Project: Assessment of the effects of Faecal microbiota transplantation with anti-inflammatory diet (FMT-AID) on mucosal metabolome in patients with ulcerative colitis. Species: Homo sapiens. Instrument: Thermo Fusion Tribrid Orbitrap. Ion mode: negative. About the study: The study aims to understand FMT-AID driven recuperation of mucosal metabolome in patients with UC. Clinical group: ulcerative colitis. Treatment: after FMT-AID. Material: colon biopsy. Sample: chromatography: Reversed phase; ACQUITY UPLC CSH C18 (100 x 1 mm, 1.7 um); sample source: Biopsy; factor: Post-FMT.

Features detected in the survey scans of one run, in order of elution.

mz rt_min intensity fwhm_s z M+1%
217.072 4.00 1.5e4 16 - -
197.046 4.00 1.5e4 12 - -
325.940 4.00 1.4e4 11 - -
69.034 4.00 1.4e4 7 - -
202.072 4.03 6.0e4 14 - -
359.157 4.03 1.6e4 18 - -
418.060 4.03 1.5e4 12 - -
303.070 4.03 1.4e4 7 - -
490.143 4.03 1.3e4 12 - -
337.065 4.03 1.3e4 37 - -
283.069 4.06 1.1e5 9 - -
160.007 4.06 7.2e4 20 - -
346.056 4.06 4.2e4 82 - -
397.173 4.06 3.5e4 7 - -
251.104 4.06 3.1e4 11 - -
223.073 4.06 2.8e4 7 - -
268.131 4.06 1.5e4 21 - -
163.061 4.06 1.4e4 11 - -
200.056 4.06 1.3e4 66 - -
141.056 4.06 1.0e4 131 - -
456.555 4.06 9.7e3 12 - -
309.053 4.09 7.4e4 7 - -
211.072 4.09 6.9e4 7 - -
129.013 4.09 5.4e4 14 - -
346.162 4.09 2.5e4 9 - -
331.115 4.09 2.0e4 7 - -
280.046 4.09 1.9e4 39 - -
364.039 4.09 1.3e4 14 - -
308.125 4.09 9.8e3 7 - -
227.995 4.09 9.8e3 11 - -
411.189 4.12 1.2e5 7 1 20
215.140 4.12 6.1e4 11 - -
497.114 4.12 5.9e4 9 - -
207.078 4.12 5.7e4 9 - -
314.044 4.12 3.5e4 7 - -
408.153 4.12 3.5e4 14 - -
161.936 4.12 3.4e4 141 - -
284.078 4.12 3.4e4 18 - -
334.077 4.12 3.3e4 7 - -
320.048 4.12 3.1e4 7 - -
275.065 4.12 2.9e4 7 - -
274.141 4.12 2.9e4 12 - -
190.051 4.12 2.8e4 9 - -
179.038 4.12 2.7e4 7 - -
189.040 4.12 2.7e4 7 - -
282.062 4.12 2.6e4 20 - -
332.147 4.12 2.4e4 12 - -
312.095 4.12 2.4e4 7 - -
465.103 4.12 1.9e4 7 - -
239.067 4.12 1.5e4 11 - -
228.997 4.12 1.5e4 100 - -
316.152 4.12 1.4e4 7 - -
158.046 4.12 1.3e4 284 - -
142.996 4.12 1.3e4 75 - -
179.046 4.12 1.2e4 57 - -
180.053 4.15 1.4e5 7 - -
193.062 4.15 1.2e5 9 - -
173.045 4.15 9.0e4 12 - -
475.132 4.15 7.4e4 7 - -
319.066 4.15 5.6e4 7 - -
408.110 4.15 4.6e4 7 - -
369.130 4.15 3.6e4 9 - -
244.130 4.15 2.4e4 7 - -
300.120 4.15 1.8e4 7 - -
281.115 4.15 1.6e4 7 - -
236.929 4.15 1.5e4 30 - -
246.968 4.15 1.2e4 55 - -
162.934 4.15 1.1e4 46 - -
188.056 4.15 1.0e4 14 - -
293.055 4.18 1.6e5 7 - -
316.061 4.18 1.5e5 7 - -
315.084 4.18 7.3e4 32 1 14
197.014 4.18 5.7e4 7 - -
295.052 4.18 4.1e4 9 - -
294.110 4.18 4.1e4 11 - -
325.066 4.18 2.7e4 7 - -
196.986 4.18 2.5e4 21 - -
315.168 4.18 2.4e4 9 - -
375.014 4.18 2.2e4 7 - -
347.110 4.18 2.1e4 7 - -
295.094 4.18 2.1e4 7 - -
298.062 4.18 1.9e4 9 - -
125.036 4.18 1.2e4 204 - -
344.040 4.21 1.0e5 37 1 11
239.903 4.21 8.1e4 21 - -
465.174 4.21 5.3e4 11 - -
207.051 4.21 4.9e4 181 - -
335.891 4.21 3.9e4 18 - -
90.994 4.21 3.8e4 25 - -
91.013 4.21 3.7e4 7 - -
309.109 4.21 2.8e4 7 - -
304.914 4.21 2.7e4 20 - -
257.914 4.21 2.0e4 20 - -
365.884 4.21 1.8e4 16 - -
378.919 4.21 1.6e4 14 - -
591.180 4.21 1.5e4 7 - -
462.067 4.21 1.2e4 121 - -
418.097 4.21 1.2e4 37 - -
275.919 4.21 1.1e4 18 - -
261.851 4.21 1.1e4 14 - -
220.023 4.21 1.1e4 18 - -
304.526 4.21 1.1e4 16 - -
148.919 4.21 1.1e4 16 - -
181.037 4.24 9.9e4 7 - -
369.006 4.24 6.8e4 114 - -
216.067 4.24 6.2e4 7 - -
351.131 4.24 4.9e4 9 - -
192.929 4.24 4.5e4 20 - -
310.931 4.24 4.4e4 18 - -
190.928 4.24 4.2e4 21 - -
355.235 4.24 3.0e4 7 - -
233.931 4.24 3.0e4 21 - -
126.031 4.24 2.1e4 484 - -
308.162 4.24 2.0e4 14 - -
460.108 4.24 1.8e4 16 - -
381.142 4.24 1.5e4 9 - -
353.896 4.24 1.5e4 16 - -
371.901 4.24 1.5e4 18 - -
307.891 4.24 1.4e4 16 - -
536.102 4.24 1.4e4 18 - -
212.998 4.24 1.4e4 18 - -
387.189 4.24 1.3e4 16 - -
372.901 4.24 1.2e4 12 - -
260.916 4.24 1.2e4 14 - -
229.874 4.24 1.1e4 16 - -
285.909 4.27 8.2e4 21 - -
159.939 4.27 7.5e4 137 - -
340.152 4.27 6.5e4 9 - -
146.966 4.27 5.6e4 23 - -
433.123 4.27 5.0e4 7 - -
182.998 4.27 4.4e4 18 - -
246.077 4.27 3.8e4 7 - -
331.163 4.27 3.3e4 12 - -
184.916 4.27 2.2e4 37 - -
194.924 4.27 1.9e4 20 - -
180.983 4.27 1.7e4 16 - -
151.023 4.27 1.6e4 20 - -
203.946 4.27 1.5e4 132 - -
104.021 4.27 1.5e4 21 - -
328.046 4.27 1.4e4 16 - -
241.883 4.27 1.3e4 20 - -
633.087 4.27 1.3e4 43 - -
549.088 4.27 1.2e4 18 - -
191.092 4.27 1.2e4 9 - -
588.076 4.27 1.1e4 142 - -
289.886 4.27 1.1e4 12 - -
324.037 4.27 1.1e4 34 - -
189.932 4.27 1.1e4 18 - -
160.939 4.27 1.0e4 132 - -
358.162 4.30 1.1e5 7 - -
486.221 4.30 8.1e4 7 - -
375.152 4.30 7.6e4 7 - -
371.140 4.30 6.7e4 7 - -
265.120 4.30 4.8e4 9 - -
348.133 4.30 3.3e4 7 - -
354.106 4.30 2.1e4 18 - -
438.163 4.30 2.0e4 9 - -
400.111 4.30 1.2e4 13 - -
142.925 4.30 1.1e4 41 - -
99.045 4.30 1.0e4 140 - -
279.099 4.33 1.4e5 9 - -
128.035 4.33 7.4e4 54 - -
299.054 4.33 6.2e4 52 1 13
314.088 4.33 3.5e4 11 - -
312.073 4.33 3.4e4 11 - -
204.942 4.33 3.0e4 118 - -
455.226 4.33 2.7e4 9 - -
205.035 4.33 2.7e4 85 - -
360.072 4.33 2.6e4 23 - -
373.173 4.33 2.4e4 11 - -
345.178 4.33 1.9e4 9 - -
329.183 4.33 1.8e4 7 - -
161.009 4.33 1.1e4 30 - -
351.056 4.36 9.5e4 9 - -
616.091 4.36 8.6e4 7 1 22
197.058 4.36 7.3e4 43 - -
145.062 4.36 6.5e4 50 - -
337.044 4.36 5.5e4 55 - -
272.125 4.36 3.2e4 7 - -
188.093 4.36 2.8e4 14 - -
285.109 4.36 2.8e4 21 - -
164.957 4.36 2.6e4 144 - -
138.987 4.36 2.2e4 37 - -
249.088 4.36 2.2e4 7 - -
291.060 4.36 2.2e4 7 - -
319.055 4.36 2.0e4 57 - -
265.004 4.36 1.6e4 7 - -
284.066 4.36 1.6e4 7 - -
151.026 4.36 1.2e4 9 - -
352.115 4.36 1.2e4 18 - -
402.200 4.39 1.6e5 9 1 18
474.073 4.39 1.4e5 7 1 21
308.994 4.39 1.3e5 11 - -
201.124 4.39 8.4e4 9 - -
428.068 4.39 8.2e4 7 - -
362.017 4.39 8.0e4 11 - -
355.000 4.39 7.2e4 11 - -
300.047 4.39 6.5e4 7 - -
176.039 4.39 5.7e4 7 - -
213.125 4.39 5.3e4 20 - -
